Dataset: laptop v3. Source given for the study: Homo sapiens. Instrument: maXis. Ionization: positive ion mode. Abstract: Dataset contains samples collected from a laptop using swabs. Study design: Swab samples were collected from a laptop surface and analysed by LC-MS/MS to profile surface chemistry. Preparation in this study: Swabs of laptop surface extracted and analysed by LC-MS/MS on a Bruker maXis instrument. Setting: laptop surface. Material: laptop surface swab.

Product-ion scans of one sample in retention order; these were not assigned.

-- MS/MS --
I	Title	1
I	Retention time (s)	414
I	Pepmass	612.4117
m/z;int [%]
125.0969;3
145.0663;3
153.1075;3
161.1257;3
172.1288;3
197.0773;3
203.0521;14
227.1172;3
228.2154;3
237.1452;3
287.1991;4
315.1611;4
320.2281;3
342.2039;3
440.2369;3
529.3411;3
539.3714;3
609.3952;18
610.3259;4
610.3654;5
610.4075;8
612.4110;100

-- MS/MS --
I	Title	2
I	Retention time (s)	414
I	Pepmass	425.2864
m/z;int [%]
48.9651;1
95.0467;1
105.0716;1
133.0654;1
137.1279;1
139.9789;1
153.9897;1
155.0848;1
157.0972;1
204.1467;1
215.1506;1
249.1760;1
268.7215;1
281.1739;2
284.2947;1
313.0695;1
317.9829;1
346.3216;1
360.6593;1
422.2247;1
423.2788;1
425.2879;100

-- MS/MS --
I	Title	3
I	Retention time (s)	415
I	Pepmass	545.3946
m/z;int [%]
101.0638;4
129.0602;3
134.0759;3
135.1210;3
167.1045;3
185.1178;3
228.1312;5
249.1163;3
263.1244;3
263.1595;3
265.1411;4
273.2586;3
279.1679;3
291.1862;3
371.2407;7
455.3082;3
483.3591;3
509.3070;5
527.3755;3
543.2717;3
543.3795;11
545.4013;100

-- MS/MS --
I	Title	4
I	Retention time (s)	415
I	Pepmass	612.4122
m/z;int [%]
98.0578;4
171.1021;7
171.1440;4
174.0754;4
181.1137;3
183.1237;4
195.0956;5
201.1657;4
203.0512;6
204.0578;3
213.1339;4
243.1854;4
313.2708;4
317.1769;5
319.2205;8
345.2058;4
493.3452;4
569.3622;7
577.4030;4
609.4031;12
610.3981;5
612.4130;100

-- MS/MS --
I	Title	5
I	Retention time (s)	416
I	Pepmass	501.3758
m/z;int [%]
63.9124;6
105.0712;5
128.0682;5
135.1142;6
158.9648;8
163.1185;6
163.1490;6
164.1057;5
171.1008;5
189.1614;6
227.1322;6
243.0182;5
245.1364;10
272.8744;8
345.2052;6
392.2135;6
411.3047;6
456.8387;5
473.4964;6
491.0735;7
499.3608;9
501.3765;100

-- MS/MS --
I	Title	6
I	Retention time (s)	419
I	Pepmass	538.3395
m/z;int [%]
137.0697;8
151.1160;8
165.0927;12
185.1368;9
202.9948;8
205.1310;9
239.2077;10
281.1302;11
285.0934;9
291.1557;9
391.2489;8
457.3535;22
465.3788;8
468.3048;9
493.3623;13
517.3360;9
535.3286;24
535.3607;24
536.2748;9
536.3646;16
536.4141;16
538.3395;100

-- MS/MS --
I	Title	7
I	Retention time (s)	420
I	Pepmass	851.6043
m/z;int [%]
95.0855;3
107.0866;5
147.0805;3
353.2351;3
367.2760;3
369.2948;4
403.2423;3
405.1493;3
407.2776;4
430.2184;3
440.9927;3
447.2310;3
463.3367;3
600.4873;3
709.4254;3
748.4656;3
773.7562;3
807.9927;3
847.5421;3
848.5255;3
849.5599;6
851.6023;100

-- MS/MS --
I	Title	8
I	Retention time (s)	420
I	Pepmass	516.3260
m/z;int [%]
64.0301;6
96.0849;6
121.1014;6
123.1054;6
150.1057;6
163.1541;6
191.0633;6
199.1431;6
276.2122;6
293.1749;6
313.2668;7
314.2560;6
317.1716;7
327.2827;6
388.1635;7
389.1946;7
443.3428;6
499.3612;11
513.3497;12
514.3472;13
514.3810;9
516.3268;100

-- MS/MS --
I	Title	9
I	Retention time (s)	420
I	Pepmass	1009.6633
m/z;int [%]
121.1079;16
125.1324;16
150.1033;18
153.0510;14
261.1510;13
316.1348;14
439.2155;17
469.2393;13
479.3430;17
589.3654;13
635.4177;15
671.4432;14
749.4343;15
829.7288;15
872.5472;14
993.1951;14
1005.6326;18
1006.6388;16
1006.6782;24
1007.5654;25
1007.7043;14
1009.6635;100

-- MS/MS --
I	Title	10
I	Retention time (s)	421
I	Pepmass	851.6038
m/z;int [%]
95.0855;2
107.0927;2
131.0901;3
163.1057;3
171.0972;3
184.0756;3
193.1317;3
341.1637;3
355.2791;3
406.2746;2
448.3125;2
634.4314;2
689.4579;2
788.4839;3
807.9938;6
812.5192;2
829.5163;2
832.5292;3
848.5460;4
849.5352;7
849.5759;4
851.6057;100

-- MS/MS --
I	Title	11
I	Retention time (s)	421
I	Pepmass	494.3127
m/z;int [%]
107.1112;8
149.1278;7
151.1893;7
155.1096;7
159.8334;7
165.1361;7
169.0459;8
183.0565;7
187.1445;7
192.7905;7
193.9882;7
203.1450;7
207.1307;7
212.1017;10
320.2197;8
328.3313;7
349.2477;7
365.3119;7
470.4589;8
491.3314;20
492.3305;10
494.3129;100

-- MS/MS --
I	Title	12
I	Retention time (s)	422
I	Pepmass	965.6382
m/z;int [%]
109.1107;5
135.1118;6
145.1047;6
184.0749;6
184.1262;6
228.8166;6
256.1521;5
266.1038;5
485.3216;6
495.3327;8
521.3443;6
523.3553;7
531.3296;6
700.4224;7
902.5290;6
961.5915;6
961.6549;7
962.5435;6
962.6655;7
963.6095;7
963.6577;17
965.6338;100

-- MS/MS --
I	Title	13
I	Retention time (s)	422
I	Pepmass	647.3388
m/z;int [%]
171.1152;7
177.0899;7
195.0585;7
239.0935;11
249.1603;7
265.1036;8
306.2389;7
313.2736;10
317.1800;10
333.1638;9
345.2184;9
411.3004;8
463.3132;7
473.3147;7
483.3415;11
527.3906;36
528.3899;14
529.3522;9
533.3475;8
633.4600;8
645.4314;20
647.3399;100

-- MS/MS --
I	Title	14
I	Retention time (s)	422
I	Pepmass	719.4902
m/z;int [%]
131.0900;6
150.1373;6
171.0972;10
220.1231;7
233.0655;6
343.2162;9
351.2126;8
365.2624;6
387.1804;8
419.2342;8
463.2422;8
475.3347;6
547.3562;7
589.3788;7
613.3615;6
615.3478;7
667.4324;6
675.4348;6
715.4670;8
716.4730;11
717.4623;10
719.4883;100

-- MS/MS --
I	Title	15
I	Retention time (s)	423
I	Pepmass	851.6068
m/z;int [%]
180.0474;4
251.1512;4
265.1324;5
289.1768;4
353.2952;4
379.1927;4
381.2361;4
421.0120;4
447.2976;4
451.2930;5
454.1771;4
455.2754;4
551.3199;4
573.3935;4
612.3423;4
779.4242;6
781.4358;4
807.9869;6
848.5499;5
849.5245;8
849.5715;6
851.6026;100

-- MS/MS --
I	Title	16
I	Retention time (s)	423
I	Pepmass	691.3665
m/z;int [%]
93.0162;6
115.1558;6
123.0810;5
135.1117;5
147.1190;7
195.0613;8
235.1101;8
303.1945;5
317.1743;7
327.3019;6
368.0154;6
391.2581;5
421.2772;6
463.3003;7
487.3124;5
519.3303;5
571.4183;17
572.4205;6
687.4141;6
687.4822;5
689.4485;15
691.3675;100

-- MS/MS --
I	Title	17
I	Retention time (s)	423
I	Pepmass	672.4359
m/z;int [%]
151.0809;10
165.1310;9
173.1216;8
177.1639;13
268.2001;8
287.2025;9
311.2134;8
313.2691;9
332.8186;8
405.2210;11
415.2273;11
453.3105;9
589.4283;10
590.4297;9
633.4358;8
641.4333;14
641.9366;11
660.4125;8
668.4740;9
669.4346;25
670.4379;13
672.4344;100

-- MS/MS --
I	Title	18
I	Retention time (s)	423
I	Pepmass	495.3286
m/z;int [%]
91.0531;14
110.0954;14
161.1049;11
175.0896;15
180.0768;16
201.1432;11
231.1417;15
233.1535;12
237.1084;12
275.2708;12
312.0253;11
313.2776;11
319.2253;11
329.3089;11
334.1587;13
379.1927;13
387.3252;11
416.1663;11
429.3481;14
433.6814;11
493.3449;16
495.3301;100

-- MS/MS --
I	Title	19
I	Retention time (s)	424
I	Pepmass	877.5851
m/z;int [%]
119.0855;2
197.1326;2
203.1053;3
219.1006;3
265.1056;3
281.1551;2
348.2525;2
379.2044;3
381.1890;3
423.2593;2
455.3095;3
500.3088;2
511.3509;2
545.2900;3
553.3765;3
576.3260;4
595.3285;3
631.4390;3
721.4369;3
873.5498;3
875.5494;7
877.5846;100

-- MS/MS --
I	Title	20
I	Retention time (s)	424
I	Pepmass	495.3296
m/z;int [%]
108.0872;11
122.1035;10
126.0663;11
151.0794;12
159.1152;11
163.0778;12
169.0459;14
197.1834;12
202.0863;12
207.1382;11
235.0675;11
245.1369;11
258.8326;11
268.1384;12
315.2619;10
381.2635;14
382.2776;20
451.3549;11
452.3230;11
461.3069;11
493.3474;31
495.3317;100

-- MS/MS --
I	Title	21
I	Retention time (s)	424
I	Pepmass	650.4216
m/z;int [%]
141.1153;6
166.0958;6
183.1110;6
193.1193;7
270.1447;6
276.2021;6
283.2612;17
309.2006;6
353.2419;7
381.3023;6
421.1917;6
517.3993;6
587.3907;7
633.4127;6
646.3616;6
647.3449;34
647.4299;31
647.5417;6
648.3552;10
648.4540;16
648.7750;8
650.4200;100

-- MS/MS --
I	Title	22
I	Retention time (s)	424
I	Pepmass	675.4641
m/z;int [%]
68.0209;5
109.0961;5
184.0760;6
203.1960;4
267.1566;4
279.1574;4
303.1682;4
375.1685;4
379.2083;4
397.2229;4
419.2130;8
420.2328;5
444.2411;4
529.3528;4
629.7518;4
641.4421;4
650.4141;4
668.2652;4
672.4664;4
672.9362;5
673.4516;11
675.4660;100

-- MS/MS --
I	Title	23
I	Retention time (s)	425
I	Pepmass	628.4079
m/z;int [%]
131.0928;4
155.1443;4
186.1242;6
210.1456;4
215.1478;5
222.1577;4
233.1253;4
267.1526;5
273.1897;5
279.1632;4
292.2120;4
314.2036;4
316.1594;4
317.1681;4
347.2569;4
421.3498;5
423.3289;5
447.2938;10
505.3463;4
607.0445;4
625.4149;8
628.4064;100

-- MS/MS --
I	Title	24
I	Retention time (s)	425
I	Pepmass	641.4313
m/z;int [%]
99.0478;3
161.1106;3
208.1526;3
267.1778;4
272.1881;3
283.1593;3
297.1824;4
315.1490;4
317.1704;4
364.2105;3
453.3220;4
455.3362;5
457.3383;3
592.6380;4
593.3710;3
606.3929;4
606.8948;4
625.4656;3
638.4250;9
639.4028;21
639.4523;8
641.4318;100

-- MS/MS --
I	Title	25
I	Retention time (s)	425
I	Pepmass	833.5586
m/z;int [%]
133.0624;3
184.0769;5
193.1206;3
209.0890;3
235.0980;3
252.1040;3
257.7971;3
291.2039;3
395.2486;3
414.2539;3
449.3105;3
463.3372;3
488.3361;3
488.3800;3
491.3048;4
509.3544;4
521.3436;3
661.4422;3
741.5103;4
830.5784;3
831.5406;6
833.5559;100

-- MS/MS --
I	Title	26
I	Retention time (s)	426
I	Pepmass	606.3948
m/z;int [%]
97.0365;3
184.0682;5
225.0690;3
247.1774;4
283.2585;5
291.1490;3
304.1927;3
321.7423;3
361.0523;3
380.8055;3
419.2025;3
419.3332;4
421.3300;4
448.2678;3
519.9401;3
521.3747;3
589.3745;3
603.4138;6
604.3503;4
604.3940;7
604.4327;9
606.3926;100

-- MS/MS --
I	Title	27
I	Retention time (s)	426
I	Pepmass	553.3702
m/z;int [%]
105.0732;25
111.0850;15
135.0448;14
143.0091;16
153.1272;14
177.9988;15
179.1049;24
181.1191;19
182.2073;14
211.0910;23
241.1091;14
313.2645;19
339.2089;14
351.9958;14
491.3668;20
507.3590;33
508.3726;16
521.3757;22
550.4079;16
551.3480;21
551.3911;18
553.3685;100

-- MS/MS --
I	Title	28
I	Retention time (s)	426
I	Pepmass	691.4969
m/z;int [%]
95.0876;8
167.1114;11
177.1298;11
179.1840;8
184.0814;8
189.1631;8
211.0875;13
283.1092;8
317.1773;17
328.2670;8
347.2137;8
365.1258;10
391.2429;11
417.2274;11
457.2764;8
571.4158;10
628.4102;15
629.4310;11
688.4468;10
688.9394;8
689.4558;23
691.4921;100

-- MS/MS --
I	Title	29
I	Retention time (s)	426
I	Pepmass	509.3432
m/z;int [%]
99.0425;7
136.0704;11
171.0999;6
194.1127;7
197.0764;19
205.0031;8
206.1577;7
225.1138;7
239.1308;7
257.2673;8
313.2757;14
314.2728;14
314.3199;6
335.2520;6
382.3632;7
409.2262;6
465.3745;7
474.3577;6
491.3272;10
506.3586;7
507.3608;18
509.3450;100

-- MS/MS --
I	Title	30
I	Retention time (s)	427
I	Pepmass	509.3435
m/z;int [%]
65.0927;6
137.0372;6
158.1085;6
159.0776;6
197.0801;38
208.9597;7
209.1495;10
245.1339;6
254.1004;6
275.1086;6
287.1724;6
297.1552;6
313.2742;24
314.2775;8
353.2731;7
363.2550;6
409.8018;7
450.3587;6
491.3247;8
507.3402;9
507.4468;7
509.3450;100

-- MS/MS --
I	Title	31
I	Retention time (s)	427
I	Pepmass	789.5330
m/z;int [%]
134.1059;2
157.0860;2
184.0693;5
247.2025;2
295.1820;2
362.1946;2
447.2686;2
489.3093;3
507.2791;4
531.3199;3
718.4797;2
745.4873;3
763.5402;2
765.9874;2
785.4973;3
785.5463;3
786.0630;8
786.5248;4
786.5662;4
787.5090;4
787.5464;4
789.5317;100

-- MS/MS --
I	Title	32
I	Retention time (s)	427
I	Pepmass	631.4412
m/z;int [%]
105.0692;6
109.0962;6
184.1279;10
193.0973;7
209.1552;5
226.9526;10
317.1775;9
331.1463;7
332.2134;10
333.1655;10
333.2073;8
389.2462;7
507.3340;6
563.3844;7
584.3553;6
589.3483;9
596.3719;6
628.4107;9
628.9102;8
629.3988;20
629.4449;14
631.4335;100

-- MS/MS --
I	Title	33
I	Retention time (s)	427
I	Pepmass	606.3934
m/z;int [%]
109.0692;5
201.1293;5
221.1454;5
235.1713;4
242.1912;4
265.1469;4
305.1828;4
338.2721;5
348.1971;6
351.2211;6
392.3355;5
505.3526;5
521.3061;5
521.3992;6
535.3625;6
536.3396;7
603.4390;42
603.5513;5
604.3313;7
604.4016;16
604.4447;36
606.3943;100

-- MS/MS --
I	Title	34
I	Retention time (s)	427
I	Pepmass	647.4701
m/z;int [%]
138.0517;4
147.0813;4
161.0728;4
161.1359;4
167.1098;8
175.1555;4
206.1692;4
291.1898;5
293.2119;4
337.1574;4
347.2153;6
357.0395;4
415.9355;5
447.3001;4
486.3652;4
532.3655;4
604.3824;4
626.4205;4
643.4415;7
645.4252;7
645.5751;5
647.4688;100

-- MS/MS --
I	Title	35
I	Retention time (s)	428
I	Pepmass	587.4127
m/z;int [%]
105.0688;5
133.0807;4
137.0558;6
148.1653;5
159.0801;5
185.0043;4
213.1109;6
214.1154;4
234.0442;4
258.1836;4
261.1387;7
331.1727;8
414.2621;4
453.2625;4
473.4919;4
497.3953;5
584.3832;23
584.8777;17
585.3826;24
585.4711;4
585.8865;6
587.4116;100

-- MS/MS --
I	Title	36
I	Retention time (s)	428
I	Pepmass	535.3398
m/z;int [%]
117.0673;8
181.1245;8
188.1198;9
197.1249;8
205.0855;8
206.9780;8
212.0960;8
238.1828;9
261.1489;9
290.1591;11
297.1585;10
324.2549;9
394.2245;9
475.3178;19
476.3195;15
511.2210;8
514.8424;10
532.3654;18
533.3481;16
533.3642;12
533.3780;12
535.3419;100

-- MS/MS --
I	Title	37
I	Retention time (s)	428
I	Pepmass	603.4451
m/z;int [%]
111.0846;3
149.0987;3
155.0156;3
219.1625;3
242.1138;3
247.0961;3
257.0696;3
268.7901;3
274.1429;4
317.1645;4
321.2183;3
348.2132;5
381.2597;3
427.3430;3
491.3599;4
503.5925;3
522.7189;3
583.4086;3
600.4120;4
601.3760;4
601.4178;5
603.4421;100

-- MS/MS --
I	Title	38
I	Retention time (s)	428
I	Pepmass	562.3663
m/z;int [%]
133.0807;2
135.0795;2
141.0492;2
141.1366;2
149.1303;4
151.1112;2
235.1338;2
238.1087;2
253.1074;4
261.1438;8
263.1679;2
287.1858;3
293.2123;2
360.2178;2
365.2703;3
425.3567;3
558.8379;3
559.1144;4
559.4146;24
560.3311;3
560.4153;18
562.3679;100

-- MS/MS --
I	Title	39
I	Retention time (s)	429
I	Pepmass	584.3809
m/z;int [%]
125.0915;10
153.0548;14
185.1179;11
193.0894;10
233.0535;11
239.0478;11
245.1307;14
253.2610;12
265.0976;10
307.1042;12
308.1595;10
409.3372;11
418.7385;10
439.2030;10
441.2579;10
483.3705;16
541.3317;10
581.4049;28
581.4790;10
581.6231;13
582.4002;14
584.3802;100

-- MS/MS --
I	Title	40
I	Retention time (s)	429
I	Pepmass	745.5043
m/z;int [%]
109.1003;4
149.1012;3
150.1008;4
185.1315;3
199.0925;3
209.0833;3
250.1502;3
298.1637;3
301.2035;4
313.2649;3
419.2433;6
430.2942;4
431.2639;3
463.2473;5
464.2564;4
659.4373;5
724.1408;3
741.4968;4
742.4723;6
743.1302;4
743.4873;4
745.5046;100

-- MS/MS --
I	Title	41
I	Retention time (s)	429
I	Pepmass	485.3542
m/z;int [%]
107.0880;46
112.0824;24
119.0834;24
144.0861;26
147.1212;23
151.1576;26
159.1127;27
161.1323;29
162.1320;24
172.1237;22
187.1471;31
191.1792;29
203.2018;27
213.1138;100
214.1155;35
228.1885;24
231.1254;55
235.1651;36
313.2735;68
314.2722;62
425.3418;29
469.3560;33

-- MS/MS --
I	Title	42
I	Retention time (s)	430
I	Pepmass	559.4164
m/z;int [%]
97.0639;3
171.1337;3
173.0851;3
178.0969;3
179.1361;3
207.1296;3
217.1065;3
261.1449;5
267.1526;3
276.2220;3
301.2110;8
319.2254;5
331.1738;3
347.1808;3
349.2664;3
364.2371;3
410.9376;3
420.2169;3
503.3827;3
540.4435;3
557.3792;4
559.4167;100

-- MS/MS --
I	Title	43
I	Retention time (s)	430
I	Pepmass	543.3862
m/z;int [%]
107.0865;7
108.0931;5
119.0899;6
189.1220;7
218.0011;5
245.2459;5
280.1224;5
288.1402;5
301.1723;5
313.2717;5
333.2289;5
333.9081;6
339.2528;5
345.2198;5
381.3082;7
477.3465;5
499.3040;5
540.3560;23
540.8532;40
541.3602;18
541.8675;5
543.3851;100

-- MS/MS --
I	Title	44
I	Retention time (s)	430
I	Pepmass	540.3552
m/z;int [%]
81.0676;3
113.9427;3
167.1233;3
195.0725;3
205.1624;3
249.0254;3
275.1720;3
313.2710;4
314.2776;4
335.2685;6
360.2328;3
367.3940;3
466.3230;3
492.3167;3
497.3415;4
520.3663;4
524.3932;3
537.3718;9
538.3629;6
538.4156;5
538.4221;5
540.3546;100

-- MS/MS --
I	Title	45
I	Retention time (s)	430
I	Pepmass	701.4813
m/z;int [%]
107.0900;5
139.1192;4
209.1156;5
233.0792;5
317.1726;5
331.1805;6
337.2412;6
345.1644;4
395.2951;4
401.2235;7
402.2301;4
403.2433;6
419.2173;4
429.2688;4
446.2574;5
491.2386;5
509.3403;4
698.3929;4
698.4578;4
699.3948;4
699.4657;12
701.4778;100

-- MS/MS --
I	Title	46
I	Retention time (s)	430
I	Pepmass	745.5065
m/z;int [%]
149.1327;22
171.0985;20
225.1048;19
230.1351;32
319.2153;21
405.2358;24
418.2298;25
419.2428;28
434.3528;20
447.2346;26
463.3522;22
467.3069;21
519.3597;30
559.3336;22
575.7294;19
618.8852;19
630.4207;19
681.5162;20
742.5681;23
743.4175;29
743.4810;44
745.5001;100

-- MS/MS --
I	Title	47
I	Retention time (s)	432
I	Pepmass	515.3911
m/z;int [%]
70.0782;2
95.0545;2
142.0097;2
147.1196;2
169.1080;3
171.8733;2
175.1147;2
191.1045;2
202.1209;3
213.1132;3
227.1292;2
239.2383;4
244.2100;2
248.1277;4
257.2469;6
266.1354;2
275.2545;2
391.2765;2
404.2109;2
500.3222;2
513.3604;5
515.3919;100

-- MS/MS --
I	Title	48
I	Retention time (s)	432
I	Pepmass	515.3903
m/z;int [%]
107.0886;3
125.0902;3
145.9397;3
166.0907;3
188.1824;3
223.1310;3
223.2438;3
227.1285;3
233.0837;3
257.2463;6
269.3119;3
306.7924;3
313.2686;3
373.3026;3
377.9662;3
402.1765;3
453.3342;3
462.6927;4
474.3488;3
504.8783;3
513.3658;3
515.3900;100

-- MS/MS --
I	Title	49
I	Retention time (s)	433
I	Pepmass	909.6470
m/z;int [%]
167.1097;2
175.1501;3
204.8776;3
217.0941;2
275.1917;4
293.2087;2
360.1949;2
389.3277;2
391.2112;2
432.3297;2
433.2307;4
441.2346;3
450.3246;3
481.3471;4
521.3312;3
647.4667;3
905.5954;3
905.6216;3
906.0751;3
906.6001;3
907.5857;5
909.6450;100

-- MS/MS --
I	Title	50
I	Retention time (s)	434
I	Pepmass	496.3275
m/z;int [%]
95.0874;10
107.0824;6
109.1023;7
135.1193;7
157.0904;14
171.1055;12
177.1084;6
179.1147;6
190.1160;6
225.1107;7
227.1351;7
239.2378;9
247.2443;6
313.2697;13
366.2627;6
427.3300;7
457.3330;9
461.3548;8
493.3371;9
494.3358;15
494.7537;6
496.3268;100

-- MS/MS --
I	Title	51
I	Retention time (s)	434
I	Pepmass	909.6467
m/z;int [%]
105.0711;4
138.0983;3
265.1323;4
383.3085;5
416.9619;3
421.3017;5
441.2373;4
447.3417;4
509.3408;4
513.3295;3
523.3591;6
545.3363;3
569.3483;3
571.3715;4
611.3783;4
648.4918;4
755.7510;4
905.6059;4
907.5414;6
907.5809;8
907.6227;6
909.6465;100

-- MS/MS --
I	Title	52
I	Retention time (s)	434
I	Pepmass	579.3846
m/z;int [%]
106.0723;9
125.0191;10
125.0947;10
140.1272;9
150.0471;9
151.0720;9
155.0922;11
156.0968;9
229.1867;9
241.0997;15
247.1366;11
267.1206;34
268.1248;12
301.7108;10
303.0664;10
313.2771;31
327.2351;10
445.2832;10
476.3605;9
576.3858;11
577.3904;20
579.3842;100

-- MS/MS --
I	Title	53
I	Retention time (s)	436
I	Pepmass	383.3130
m/z;int [%]
103.0547;11
105.0711;10
112.9683;11
119.0877;11
142.9829;15
149.1326;12
154.0292;11
156.1118;13
156.9627;10
175.8271;11
181.0977;12
183.0027;11
183.1830;12
201.1714;13
237.2708;11
268.9171;13
278.0029;11
293.1339;10
297.1412;11
332.2929;10
343.1353;10
383.3129;100

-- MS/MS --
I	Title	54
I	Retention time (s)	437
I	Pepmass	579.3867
m/z;int [%]
120.9919;5
131.1060;5
135.1164;4
180.1302;5
233.0746;6
267.1205;9
291.1964;4
306.3363;5
307.1653;5
308.1873;5
323.1443;8
336.8685;5
341.1566;6
366.1951;4
484.3659;5
524.4478;5
527.2477;7
558.4919;4
576.3497;5
576.4002;9
577.3965;16
579.3843;100

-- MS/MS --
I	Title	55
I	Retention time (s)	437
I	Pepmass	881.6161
m/z;int [%]
60.0921;3
132.0938;4
139.1191;4
151.1160;4
184.8933;3
283.0221;4
303.1911;3
381.1975;6
383.3107;8
489.3076;3
521.3472;4
523.3585;16
537.2813;4
587.3489;4
700.9492;3
743.5170;3
747.2360;4
878.5746;4
878.6588;4
879.5993;9
880.0890;6
881.6160;100

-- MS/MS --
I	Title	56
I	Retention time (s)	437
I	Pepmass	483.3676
m/z;int [%]
95.0583;16
97.1003;16
107.0834;23
107.0989;15
109.1480;20
125.0954;28
135.0771;14
154.0983;14
171.1005;52
171.1258;17
179.1866;14
181.1003;14
190.1160;14
195.1835;16
200.1404;14
230.1662;15
284.2612;14
291.1556;16
325.2813;16
440.3245;14
481.3465;48
483.3688;100

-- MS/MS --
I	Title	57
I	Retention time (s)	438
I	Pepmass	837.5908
m/z;int [%]
185.0745;1
191.1181;1
202.9239;1
277.2242;1
297.2097;1
317.1324;1
377.2088;1
493.3364;1
495.3702;2
523.3614;4
525.3887;2
545.3502;2
555.3522;1
557.3578;2
561.3194;1
833.5425;1
834.5223;2
835.4814;2
835.5460;3
835.5608;2
835.5832;5
837.5897;100

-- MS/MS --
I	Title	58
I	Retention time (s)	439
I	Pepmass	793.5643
m/z;int [%]
98.0893;1
109.0982;1
149.0962;1
178.1022;1
184.0752;2
209.0831;1
262.2026;1
365.8175;1
403.2619;1
420.2126;1
477.3376;1
501.3099;1
585.3695;1
618.0788;1
623.3602;1
627.3983;1
671.7549;1
768.8898;1
789.4389;1
790.5259;1
791.5153;2
793.5645;100

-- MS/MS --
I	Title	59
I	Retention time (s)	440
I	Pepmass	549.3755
m/z;int [%]
96.0906;11
125.1124;10
135.1140;13
149.0986;11
166.0317;11
168.0441;11
211.0914;20
214.1396;10
233.0746;15
285.1235;10
289.1108;12
291.1522;11
307.1142;10
311.2459;12
339.2916;23
362.2812;11
437.3833;11
478.1591;10
545.3315;10
546.3552;22
547.3604;37
549.3737;100

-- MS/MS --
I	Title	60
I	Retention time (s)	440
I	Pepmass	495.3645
m/z;int [%]
94.0740;12
101.0618;13
109.1189;11
147.0490;14
157.1047;14
166.1342;13
171.1213;16
175.1369;14
184.0719;12
185.0799;16
185.1097;13
203.1081;12
217.0742;15
219.0946;12
249.1163;12
255.2076;12
313.2731;11
327.2839;11
335.2564;12
455.2867;14
493.3529;23
495.3664;100

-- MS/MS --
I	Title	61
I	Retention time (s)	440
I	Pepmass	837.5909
m/z;int [%]
107.0988;8
127.0820;8
171.1049;8
177.1189;8
184.0730;11
195.1390;9
207.1152;7
217.1679;10
251.1701;9
261.0479;8
288.9170;8
353.2279;8
365.1247;13
447.2975;10
450.2570;9
579.4384;8
581.3398;11
677.4519;12
777.6083;8
835.5062;14
835.5549;20
837.5871;100

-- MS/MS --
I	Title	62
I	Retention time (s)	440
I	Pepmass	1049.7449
m/z;int [%]
211.0919;14
233.0758;17
317.2139;13
521.4022;18
523.3586;62
524.3591;28
525.3662;14
545.3417;36
546.3390;13
547.3613;12
549.3764;100
550.3787;38
551.3752;22
573.3912;14
579.4071;14
579.4440;14
589.3987;16
605.4366;13
610.4149;15
697.4682;13
1047.7137;16
1049.7308;20

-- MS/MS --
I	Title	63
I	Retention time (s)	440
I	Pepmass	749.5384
m/z;int [%]
171.1127;1
184.0965;1
249.1853;1
313.1292;1
317.1395;1
323.1741;1
340.2276;1
353.2653;1
393.2929;1
438.3195;1
523.3654;1
545.3486;1
615.4218;1
616.6212;1
661.4350;1
729.6196;1
745.5215;1
746.4615;2
746.5319;1
747.4603;2
747.4983;2
749.5371;100
